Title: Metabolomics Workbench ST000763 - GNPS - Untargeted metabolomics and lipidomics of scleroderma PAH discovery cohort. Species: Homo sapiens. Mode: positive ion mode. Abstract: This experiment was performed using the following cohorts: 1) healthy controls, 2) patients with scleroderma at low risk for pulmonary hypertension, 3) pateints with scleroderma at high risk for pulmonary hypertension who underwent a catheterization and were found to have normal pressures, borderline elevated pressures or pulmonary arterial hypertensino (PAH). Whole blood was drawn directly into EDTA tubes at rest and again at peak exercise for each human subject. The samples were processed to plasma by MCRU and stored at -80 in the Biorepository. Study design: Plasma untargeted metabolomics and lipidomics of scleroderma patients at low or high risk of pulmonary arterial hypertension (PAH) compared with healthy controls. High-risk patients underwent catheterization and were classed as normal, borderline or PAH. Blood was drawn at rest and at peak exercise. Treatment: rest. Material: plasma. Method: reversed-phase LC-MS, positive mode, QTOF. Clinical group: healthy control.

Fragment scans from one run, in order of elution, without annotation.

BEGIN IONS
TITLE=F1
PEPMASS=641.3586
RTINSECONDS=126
100.1129 2
111.0930 66
153.1042 3
153.1378 2
531.2789 5
560.4552 2
560.4758 2
578.4738 2
581.2749 4
581.3276 2
581.3463 9
585.1686 3
606.5226 4
641.3557 100
END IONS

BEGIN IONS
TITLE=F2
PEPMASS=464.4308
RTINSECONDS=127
88.0787 4
88.1135 67
171.1383 36
223.1678 3
292.2973 28
310.3101 13
390.2718 2
411.3321 7
429.3343 4
429.3525 5
431.0911 5
446.3015 18
447.3427 12
464.4275 100
END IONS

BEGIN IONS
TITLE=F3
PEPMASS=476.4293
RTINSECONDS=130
83.0857 1
100.1126 24
195.1264 2
295.1930 20
296.1975 41
355.2153 4
355.2557 2
356.2183 12
356.2518 5
377.3250 2
416.2777 2
416.3078 2
441.3600 2
476.4305 100
END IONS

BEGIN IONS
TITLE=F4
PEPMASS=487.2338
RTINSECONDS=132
133.0370 1
149.0351 1
151.0512 3
197.0096 1
217.0975 10
235.1090 23
281.0693 21
341.3022 1
430.0927 6
431.1745 3
444.2583 1
446.1222 6
469.2095 1
487.2344 100
END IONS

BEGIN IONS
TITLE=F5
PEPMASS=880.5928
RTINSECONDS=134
119.0865 6
151.0957 5
263.1297 4
333.2991 7
350.3276 10
397.2022 8
531.2738 100
546.3462 7
548.3017 44
760.4784 4
820.5583 23
822.5203 3
863.5911 4
880.6022 28
END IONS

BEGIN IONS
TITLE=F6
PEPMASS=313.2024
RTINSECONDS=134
91.0556 51
100.1177 2
139.0818 3
149.0236 67
205.0878 15
214.1095 3
239.0677 3
254.1565 2
268.2637 2
295.1960 100
296.1888 3
END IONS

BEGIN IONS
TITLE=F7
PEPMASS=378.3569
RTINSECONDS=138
88.1140 3
89.0616 2
100.1133 17
151.0964 6
196.1065 5
201.0452 11
256.9682 7
257.9696 9
279.0927 100
295.1736 9
297.0080 3
333.2936 3
361.2969 2
378.3571 81
END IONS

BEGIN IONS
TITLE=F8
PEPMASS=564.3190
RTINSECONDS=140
100.1140 4
220.1227 6
223.1489 6
235.1486 38
237.1645 6
313.1354 4
331.1463 54
397.3001 2
465.2183 11
504.2283 2
505.2544 5
529.4213 8
547.4319 7
564.3217 100
END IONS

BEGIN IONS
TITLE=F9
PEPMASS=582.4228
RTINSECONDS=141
104.1076 2
184.0732 10
506.3590 7
524.3702 100
582.4240 14
END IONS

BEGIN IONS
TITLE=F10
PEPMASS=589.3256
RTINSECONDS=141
59.0632 13
531.2691 1
546.3539 1
547.3485 1
587.4492 1
589.3254 100
END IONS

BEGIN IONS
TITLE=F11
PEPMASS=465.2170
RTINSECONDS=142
119.0858 10
197.0752 5
220.1250 41
223.1472 24
225.0679 9
235.1470 96
236.1207 6
237.1638 19
251.1398 8
281.1026 5
299.1202 6
331.1464 100
361.1926 11
465.2194 39
END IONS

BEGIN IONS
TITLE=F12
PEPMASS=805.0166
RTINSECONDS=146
104.1111 3
459.2142 14
500.8100 6
506.3796 4
522.3176 5
522.3423 17
543.3398 10
543.8341 5
591.3735 5
617.4620 3
701.4788 4
745.3464 4
745.4640 3
805.0168 100
END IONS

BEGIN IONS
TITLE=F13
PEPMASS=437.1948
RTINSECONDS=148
256.9509 1
256.9694 3
294.1846 1
303.1273 1
321.1995 2
334.1752 3
336.1873 24
377.1991 4
377.2211 5
377.2399 2
391.3512 3
392.2885 2
396.2077 2
437.1917 100
END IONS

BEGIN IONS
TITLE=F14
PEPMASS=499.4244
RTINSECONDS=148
59.0643 6
89.0584 3
133.0862 4
135.0848 3
179.1189 2
284.1779 9
285.1817 15
286.1809 14
321.2125 11
379.1678 17
400.2517 3
439.2497 5
482.4057 15
499.4283 100
END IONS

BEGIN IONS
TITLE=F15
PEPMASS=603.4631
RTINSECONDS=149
100.1137 4
321.2097 100
433.1519 7
434.1557 10
603.4622 97
END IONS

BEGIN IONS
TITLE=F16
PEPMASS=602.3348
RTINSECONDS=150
100.1134 8
245.0020 2
321.2616 2
322.2495 1
322.2747 2
377.0924 7
433.1522 33
468.2191 1
482.1721 2
541.2252 7
542.2449 5
584.2611 1
600.4244 1
602.3355 100
END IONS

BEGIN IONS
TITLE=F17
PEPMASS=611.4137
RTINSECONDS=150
278.2280 2
279.2316 4
280.2337 6
315.2529 2
404.3531 2
524.3716 8
526.2928 2
548.4766 2
551.3478 2
558.4564 9
576.4639 15
593.4763 2
594.4774 17
611.4090 100
END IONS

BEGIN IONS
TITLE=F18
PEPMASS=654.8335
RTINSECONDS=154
337.0229 5
393.0861 5
469.1160 3
525.1786 15
526.1830 7
581.2405 53
582.2444 27
637.3024 100
638.3074 88
654.8297 2
END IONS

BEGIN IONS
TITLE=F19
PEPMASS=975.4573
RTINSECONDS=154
581.2391 13
582.2468 4
637.3017 100
638.3065 50
639.2976 2
654.3268 12
655.3324 9
659.2858 81
660.2859 33
966.9330 6
975.4555 99
END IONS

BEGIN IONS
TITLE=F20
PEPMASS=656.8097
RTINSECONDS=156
525.1781 8
526.1838 4
527.1844 8
581.2406 33
582.2433 12
583.2469 39
584.2521 8
637.3029 100
638.3110 8
639.3091 100
640.3114 29
648.2925 4
654.3324 15
656.8049 38
END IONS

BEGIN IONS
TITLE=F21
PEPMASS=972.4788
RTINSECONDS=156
525.1774 3
581.2411 16
637.3023 100
638.3074 10
654.3293 35
655.3307 3
972.4767 25
END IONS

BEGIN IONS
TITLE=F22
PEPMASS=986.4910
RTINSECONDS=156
525.1732 2
581.2397 12
581.2593 3
635.2816 2
637.3018 97
638.3035 4
654.3289 17
659.2917 2
677.2513 3
682.3596 100
683.3660 2
986.4907 42
END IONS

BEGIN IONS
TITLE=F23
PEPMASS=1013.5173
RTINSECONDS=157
100.1126 3
581.2382 10
637.3031 86
638.3074 6
654.3303 24
659.2834 2
736.4085 100
737.4124 7
974.9225 11
975.4291 2
1013.5161 43
END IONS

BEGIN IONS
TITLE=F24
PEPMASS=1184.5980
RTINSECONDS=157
119.0860 3
397.2000 6
411.1797 3
531.2724 100
548.2986 12
637.3042 8
654.3323 3
1184.5934 46
END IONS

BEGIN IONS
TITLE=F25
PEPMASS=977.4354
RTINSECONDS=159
637.3036 3
638.3058 2
639.3109 3
659.2855 100
660.2914 4
977.4331 90
END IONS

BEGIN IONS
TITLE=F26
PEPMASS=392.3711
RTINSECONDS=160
71.0870 3
149.0246 44
150.0268 16
151.0986 9
167.0335 6
168.0406 4
271.9402 5
279.1557 2
280.1662 3
309.1682 3
309.1914 4
357.3217 2
375.3170 5
392.3723 100
END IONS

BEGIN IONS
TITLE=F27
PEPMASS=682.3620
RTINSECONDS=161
525.1779 2
581.2416 11
637.3030 21
682.3621 100
END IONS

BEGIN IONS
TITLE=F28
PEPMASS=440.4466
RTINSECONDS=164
88.0777 8
88.1135 100
100.1129 31
180.9788 6
320.2314 5
353.2188 8
380.2458 16
387.3566 6
405.3313 6
405.3700 48
422.3716 6
423.2424 9
423.3413 13
423.3768 30
END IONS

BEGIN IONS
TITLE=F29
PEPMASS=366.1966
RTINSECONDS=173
88.1125 45
100.1142 9
181.0628 5
201.0412 7
201.0539 5
223.0747 5
223.1089 27
279.0946 100
282.1800 10
283.1485 5
283.1794 7
324.1977 7
331.9524 6
349.2885 11
END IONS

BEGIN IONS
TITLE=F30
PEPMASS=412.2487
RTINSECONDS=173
55.0616 2
83.0894 6
88.1142 9
100.1135 83
208.1634 3
246.9164 3
321.3109 3
325.2893 9
367.1923 3
377.3432 8
395.2953 3
395.3486 11
395.3879 2
412.2468 100
END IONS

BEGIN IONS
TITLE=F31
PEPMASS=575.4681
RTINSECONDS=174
321.0235 4
335.1781 7
377.0884 3
377.1031 4
389.3347 5
433.1507 51
433.3310 13
475.3884 6
515.3378 4
521.4304 3
539.4410 10
539.4629 3
557.4554 47
575.4628 100
END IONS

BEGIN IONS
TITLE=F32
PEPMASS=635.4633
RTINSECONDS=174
59.0632 8
97.0794 1
100.1164 2
184.0713 2
321.1199 1
337.1918 1
355.2152 17
438.1797 2
513.3284 2
532.2756 2
553.2485 6
553.2660 7
573.4135 1
635.4539 100
END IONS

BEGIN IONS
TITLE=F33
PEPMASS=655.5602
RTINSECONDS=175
59.0640 5
525.1762 2
526.1757 5
581.2378 5
582.2455 29
638.3065 100
655.5616 61
END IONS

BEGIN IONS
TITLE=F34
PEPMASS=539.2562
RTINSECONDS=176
107.0488 6
131.0875 4
144.0602 2
159.0821 32
175.0167 8
231.0787 11
253.1184 6
427.1310 5
479.3271 3
483.1928 16
504.4088 6
522.4087 11
522.4393 3
539.2489 100
END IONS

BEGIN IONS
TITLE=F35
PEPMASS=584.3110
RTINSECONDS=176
88.1148 5
100.1135 13
159.0781 17
171.1130 7
201.1206 5
219.1748 5
231.0767 5
351.1965 13
483.1964 12
539.2535 67
549.4453 7
567.3604 11
567.4507 14
584.3086 100
END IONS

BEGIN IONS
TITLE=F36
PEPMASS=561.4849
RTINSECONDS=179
185.0981 2
293.2438 2
321.2806 1
393.2049 1
403.3533 1
419.3679 1
449.3567 2
501.3031 1
502.2421 1
525.4553 2
525.4796 1
543.4705 1
543.4867 5
561.4841 100
END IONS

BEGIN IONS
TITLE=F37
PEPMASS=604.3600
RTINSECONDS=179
74.0977 17
100.1143 1
119.0850 3
228.9993 3
263.1289 1
324.2759 2
435.1702 5
463.3389 3
531.2632 5
544.3714 3
569.4760 1
587.3254 13
587.4783 2
604.3583 100
END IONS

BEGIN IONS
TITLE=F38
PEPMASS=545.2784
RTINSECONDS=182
165.0315 4
183.0403 18
215.0811 2
229.0029 39
379.1061 12
435.1670 100
528.4133 3
545.2816 54
END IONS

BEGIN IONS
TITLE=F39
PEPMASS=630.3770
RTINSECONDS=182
100.1135 22
119.0863 12
133.0649 3
235.1457 1
263.1285 4
307.1173 3
397.2003 7
411.1815 3
531.2733 60
630.3778 100
END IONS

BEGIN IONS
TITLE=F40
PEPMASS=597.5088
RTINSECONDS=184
219.1744 100
279.2365 5
281.2498 11
317.2716 6
319.2248 11
526.4580 4
534.4750 6
537.2753 6
544.4781 25
561.4832 16
562.4906 71
579.4340 8
579.4933 42
580.5002 18
END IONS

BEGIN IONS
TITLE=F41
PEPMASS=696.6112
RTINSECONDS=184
83.0870 1
100.1137 12
281.2456 1
317.2709 1
351.3105 11
352.3141 11
579.5010 1
579.5268 1
581.5418 6
597.3268 1
636.4545 3
636.4819 1
679.4017 1
696.6119 100
END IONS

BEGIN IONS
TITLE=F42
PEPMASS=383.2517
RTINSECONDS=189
323.2252 100
383.2518 43
END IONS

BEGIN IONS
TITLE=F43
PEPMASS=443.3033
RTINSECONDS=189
309.2100 26
323.2250 100
383.2454 19
383.2817 5
END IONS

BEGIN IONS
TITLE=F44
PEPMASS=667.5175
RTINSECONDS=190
309.2095 16
323.2256 25
341.2360 1
383.2472 4
415.2752 1
607.4937 23
649.5093 1
667.5170 100
END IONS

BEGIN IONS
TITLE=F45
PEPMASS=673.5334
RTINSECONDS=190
329.2421 100
367.2808 18
389.2644 6
613.4993 5
673.5332 60
END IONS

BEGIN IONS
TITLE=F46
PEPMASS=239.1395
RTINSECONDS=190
84.0832 6
105.0383 6
127.0533 12
152.0721 9
154.0824 4
154.0917 4
155.0526 12
163.0777 17
169.0993 5
170.0792 12
180.0864 7
197.0936 19
197.1274 8
239.1428 100
END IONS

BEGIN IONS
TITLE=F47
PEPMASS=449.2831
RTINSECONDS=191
59.0625 47
104.9932 7
117.0119 4
147.0203 3
243.0214 14
315.2261 7
367.2812 100
389.2632 27
393.0681 4
405.2657 4
417.1588 7
431.3785 3
432.3426 4
449.2814 63
END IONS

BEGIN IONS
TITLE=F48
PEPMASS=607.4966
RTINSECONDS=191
323.2254 100
341.2375 4
431.3927 2
572.4805 3
607.4943 98
END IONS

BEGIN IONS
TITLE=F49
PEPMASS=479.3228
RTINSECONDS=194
59.0635 23
88.0767 7
88.1139 51
89.0810 2
89.1169 13
323.2330 1
461.3942 2
479.3248 100
END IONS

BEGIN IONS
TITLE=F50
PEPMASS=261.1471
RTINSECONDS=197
98.9767 100
99.9782 29
139.0063 6
140.0031 29
141.0049 30
141.0413 14
158.9970 10
159.0302 29
159.9998 6
160.0337 29
200.0563 11
201.0648 19
219.0864 14
220.0537 6
END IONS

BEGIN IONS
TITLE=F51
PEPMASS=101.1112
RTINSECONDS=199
54.0479 2
55.0576 20
56.0618 29
59.0644 24
83.0901 3
84.0910 43
101.1144 100
END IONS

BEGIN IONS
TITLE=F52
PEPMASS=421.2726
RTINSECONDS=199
113.0003 15
139.0135 3
169.0253 65
198.9605 9
257.0002 10
314.0025 5
322.3110 4
326.0447 5
338.9727 4
385.3541 3
386.3325 54
403.3617 9
404.3420 30
421.2695 100
END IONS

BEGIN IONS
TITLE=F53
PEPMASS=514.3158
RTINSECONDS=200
59.0629 1
100.1126 12
119.0872 5
135.0774 4
147.1149 1
281.1400 2
328.2158 1
329.2002 1
413.2598 1
415.1868 1
415.2157 11
447.3438 1
514.3171 100
END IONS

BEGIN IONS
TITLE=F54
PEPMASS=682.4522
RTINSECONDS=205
59.0624 8
119.0865 9
133.0623 6
237.1674 7
279.1278 3
307.1176 5
411.1734 5
531.2724 18
637.3009 10
637.3322 29
665.2920 3
665.3201 7
665.3456 19
682.4525 100
END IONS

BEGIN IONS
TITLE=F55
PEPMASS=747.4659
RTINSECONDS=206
177.0903 5
276.0989 17
294.1085 5
382.1383 8
438.2016 14
488.1787 6
506.1906 29
544.2388 7
562.2553 38
600.3040 11
618.3161 100
674.3843 36
730.4374 17
747.4656 62
END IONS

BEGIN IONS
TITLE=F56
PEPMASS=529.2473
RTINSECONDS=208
59.0641 4
95.0877 3
113.0959 28
147.0181 2
256.2644 2
279.1225 5
297.1366 3
361.1047 5
417.1631 24
446.2270 6
469.2759 4
469.2895 4
494.3775 3
529.2425 100
END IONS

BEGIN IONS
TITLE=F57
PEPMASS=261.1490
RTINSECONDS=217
98.9756 100
99.9790 47
101.9495 8
140.0001 19
141.0062 27
141.0416 14
158.9990 14
159.0304 32
160.0374 25
200.8837 9
201.0228 14
201.0674 36
219.1236 18
220.0847 15
END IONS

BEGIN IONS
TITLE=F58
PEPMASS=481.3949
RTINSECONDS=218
88.1150 36
89.1185 10
90.1210 11
169.0257 28
281.1495 9
327.2893 100
394.2405 13
413.2710 16
421.2127 8
421.2653 24
446.3819 8
463.3227 40
463.3980 9
481.3882 60
END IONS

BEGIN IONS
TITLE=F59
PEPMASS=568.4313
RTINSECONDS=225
74.0993 5
88.1139 14
151.1510 3
253.2204 2
279.2310 29
327.2921 9
433.3499 4
487.4460 4
497.4356 4
515.4459 2
533.4598 15
551.3294 5
551.4616 10
568.4333 100
END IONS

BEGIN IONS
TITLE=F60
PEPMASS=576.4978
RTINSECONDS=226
279.2312 43
375.3300 3
447.3453 2
523.4445 4
541.4601 13
559.3848 2
559.4686 100
576.4935 86
END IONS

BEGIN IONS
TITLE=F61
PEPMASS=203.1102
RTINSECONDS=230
82.9986 100
101.0096 67
101.9541 17
128.9583 9
132.0888 7
141.0688 14
142.9779 7
143.0137 9
143.0560 74
161.0938 17
173.1090 9
174.1234 10
185.0920 8
203.1129 37
END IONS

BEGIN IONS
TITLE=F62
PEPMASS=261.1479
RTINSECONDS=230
88.1128 5
98.9759 100
99.9779 22
140.0018 35
141.0038 20
141.0387 6
158.9950 26
159.0321 27
159.9980 15
160.0390 13
201.0132 5
201.0583 19
219.0645 4
244.1123 6
END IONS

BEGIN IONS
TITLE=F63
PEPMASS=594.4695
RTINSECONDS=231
100.1129 8
151.1474 6
279.2313 89
295.2218 8
405.3668 17
477.3911 20
513.4722 14
523.4492 22
541.4631 18
559.4695 100
577.3801 13
577.4032 7
577.4803 52
594.4736 66
END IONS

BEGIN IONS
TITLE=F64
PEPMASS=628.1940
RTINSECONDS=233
207.0326 6
223.0641 25
241.0756 4
266.9980 18
281.0510 18
297.0797 8
341.0205 18
355.0685 89
371.1003 100
429.0880 19
445.1182 27
593.1534 10
611.1652 3
628.1919 78
END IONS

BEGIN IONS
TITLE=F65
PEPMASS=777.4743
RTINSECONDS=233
179.1068 11
217.1626 5
219.1734 34
468.2137 6
524.2751 18
592.3498 6
648.3237 33
686.3765 4
704.3809 11
704.4147 9
717.2785 8
742.4358 7
760.5408 4
777.4762 100
END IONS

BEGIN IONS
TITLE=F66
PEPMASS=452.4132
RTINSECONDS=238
88.1150 3
100.1138 5
133.0857 6
174.1478 9
199.1518 4
239.1492 15
353.2100 5
353.3154 4
365.2136 4
389.3806 4
399.3585 7
417.3720 100
434.3887 4
435.3800 74
END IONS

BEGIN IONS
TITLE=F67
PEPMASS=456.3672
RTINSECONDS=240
88.1130 23
149.1345 21
317.3221 15
333.3167 49
335.3294 16
344.9379 16
351.3261 35
361.3009 11
415.2744 56
421.3583 61
439.3363 100
439.3565 44
439.3877 18
456.3640 70
END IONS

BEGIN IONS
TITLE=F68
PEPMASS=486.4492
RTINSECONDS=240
59.0617 4
87.0455 2
88.1128 100
100.1148 83
377.3219 15
387.1854 21
399.2673 26
451.3444 11
469.3708 11
486.4420 97
END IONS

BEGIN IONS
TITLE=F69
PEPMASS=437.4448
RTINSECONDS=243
88.1139 14
113.1336 4
149.0231 64
150.0266 33
167.0340 14
168.0356 5
262.1568 5
279.1571 7
280.1631 11
350.3425 10
391.2865 12
392.2870 100
419.3840 3
437.4463 11
END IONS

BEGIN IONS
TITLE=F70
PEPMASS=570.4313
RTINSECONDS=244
133.0860 3
177.0911 24
371.2098 4
385.2116 5
414.9654 2
489.4630 10
499.4635 3
507.4796 3
517.4600 15
535.4662 10
553.4078 2
553.4357 2
553.4794 13
570.4361 100
END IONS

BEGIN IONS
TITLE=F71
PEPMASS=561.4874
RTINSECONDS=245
171.1122 2
171.1532 3
307.2672 3
370.3728 1
413.2722 2
433.3977 1
435.3200 2
449.3684 2
517.3190 1
525.4160 1
543.4612 3
543.4852 3
544.3788 1
561.4884 100
END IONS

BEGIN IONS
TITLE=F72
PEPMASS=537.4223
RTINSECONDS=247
59.0635 17
151.0797 1
223.0558 1
282.0584 1
438.3680 1
450.2746 1
455.3600 1
461.3610 1
477.2182 1
477.3098 4
477.3484 2
504.1054 1
520.4495 1
537.4227 100
END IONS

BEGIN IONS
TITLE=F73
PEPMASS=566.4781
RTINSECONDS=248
88.1132 21
147.1158 3
161.1332 2
369.3510 100
419.3467 2
479.3727 12
549.4687 3
566.4713 95
END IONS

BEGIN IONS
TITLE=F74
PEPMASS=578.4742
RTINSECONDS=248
100.1130 3
279.2320 4
280.2363 3
293.2115 2
391.3239 2
419.3515 9
449.3548 2
461.3642 4
479.3718 35
525.4661 8
543.4740 24
561.4867 100
END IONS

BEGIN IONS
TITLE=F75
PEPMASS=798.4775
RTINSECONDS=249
113.1319 2
149.0236 19
167.0343 6
184.0736 2
261.1489 3
279.1591 7
391.2845 100
408.3104 3
699.3746 6
780.5611 3
798.4733 83
END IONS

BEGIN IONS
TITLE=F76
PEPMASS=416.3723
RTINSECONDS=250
81.0753 2
88.1135 23
145.1054 2
255.1954 3
339.2799 2
371.3132 4
381.2719 3
381.3188 11
399.1926 3
399.2424 14
399.3178 4
399.3372 20
399.3524 8
416.3699 100
END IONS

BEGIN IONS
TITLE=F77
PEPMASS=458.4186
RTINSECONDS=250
88.0767 11
88.1137 100
133.0644 3
151.0710 5
398.2975 14
423.3534 3
423.3805 5
441.3094 4
441.3389 5
458.4168 81
END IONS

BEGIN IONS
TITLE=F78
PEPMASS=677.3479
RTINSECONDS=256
59.0642 10
100.1143 2
558.1566 2
579.5097 1
579.5406 3
616.1456 1
616.1783 1
617.1736 39
617.3736 3
617.4062 4
617.4372 4
619.4010 1
641.4512 2
677.3487 100
END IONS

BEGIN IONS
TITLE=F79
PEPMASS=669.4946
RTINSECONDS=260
59.0643 1
146.9822 1
279.0964 1
363.1709 1
486.4279 13
610.4174 21
669.4882 100
END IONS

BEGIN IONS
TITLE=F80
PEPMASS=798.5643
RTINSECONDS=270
113.1314 1
149.0228 11
167.0330 4
184.0729 15
261.1459 2
279.1586 5
391.2835 52
408.3116 2
780.5504 48
798.5564 100
END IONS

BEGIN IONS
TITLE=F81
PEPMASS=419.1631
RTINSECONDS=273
71.0873 3
127.1466 3
147.1159 3
149.0236 11
271.2079 2
275.1631 4
279.1167 3
281.1186 3
293.1746 4
306.0346 2
307.0417 3
337.1826 6
363.0988 7
419.1650 100
END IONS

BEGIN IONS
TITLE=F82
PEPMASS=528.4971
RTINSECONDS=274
83.0854 2
88.1145 8
100.1138 44
323.2239 5
337.2450 4
393.3728 2
411.3881 4
429.3849 4
461.4092 2
487.4124 4
493.3962 8
493.4433 5
511.4119 2
528.4977 100
END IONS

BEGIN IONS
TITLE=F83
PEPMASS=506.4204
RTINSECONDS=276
88.0774 8
88.1134 64
116.1079 1
227.2010 1
321.0349 5
377.0741 2
377.0959 12
433.1548 11
471.2278 3
488.7785 1
489.2149 9
489.2392 2
489.4096 2
506.4211 100
END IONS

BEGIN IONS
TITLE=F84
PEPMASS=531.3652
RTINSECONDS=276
59.0635 6
119.0877 2
141.1035 1
321.0254 1
432.3749 1
473.4010 1
475.2291 2
513.3034 1
531.3686 100
END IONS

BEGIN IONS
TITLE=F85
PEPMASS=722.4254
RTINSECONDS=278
60.0835 1
100.1136 4
101.1131 3
102.1293 31
509.1861 2
565.2447 2
621.3086 32
622.3121 1
623.3113 4
720.1187 1
722.4228 100
END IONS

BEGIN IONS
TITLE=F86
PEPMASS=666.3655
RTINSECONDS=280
335.1760 3
433.1514 3
453.1209 3
509.1838 13
565.2458 10
621.3074 100
666.3647 74
END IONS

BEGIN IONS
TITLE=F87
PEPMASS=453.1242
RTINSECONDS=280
128.0614 1
129.0068 2
147.0255 2
159.0808 3
175.0134 2
205.0404 4
223.0521 29
239.0462 2
241.0606 3
279.1131 2
297.1220 3
359.0813 1
397.0569 21
453.1217 100
END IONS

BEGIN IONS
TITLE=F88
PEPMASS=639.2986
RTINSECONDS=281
223.0520 6
272.2099 7
279.1148 6
280.1193 15
335.1778 9
336.1816 11
453.1227 7
454.1254 22
509.1841 19
510.1872 27
565.2471 12
566.2492 38
621.3096 9
622.3112 100
END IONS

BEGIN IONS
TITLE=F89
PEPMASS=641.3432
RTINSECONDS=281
455.1279 3
456.1306 3
510.1880 3
511.1906 12
512.1936 17
567.2502 5
568.2556 17
623.3144 6
624.3177 100
641.3448 19
END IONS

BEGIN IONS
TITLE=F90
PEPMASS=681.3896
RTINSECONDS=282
215.1427 3
223.0515 6
271.2055 8
279.1142 8
335.1774 13
397.0604 3
453.1218 13
509.1834 36
565.2462 44
621.3077 100
622.3170 3
END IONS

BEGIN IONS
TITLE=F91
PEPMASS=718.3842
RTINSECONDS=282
97.0764 8
98.0793 1
98.0983 6
184.0724 10
185.0727 1
282.2739 1
509.1849 1
538.5090 2
556.5532 1
621.3034 2
621.3313 4
659.2632 1
701.3771 1
718.3920 100
END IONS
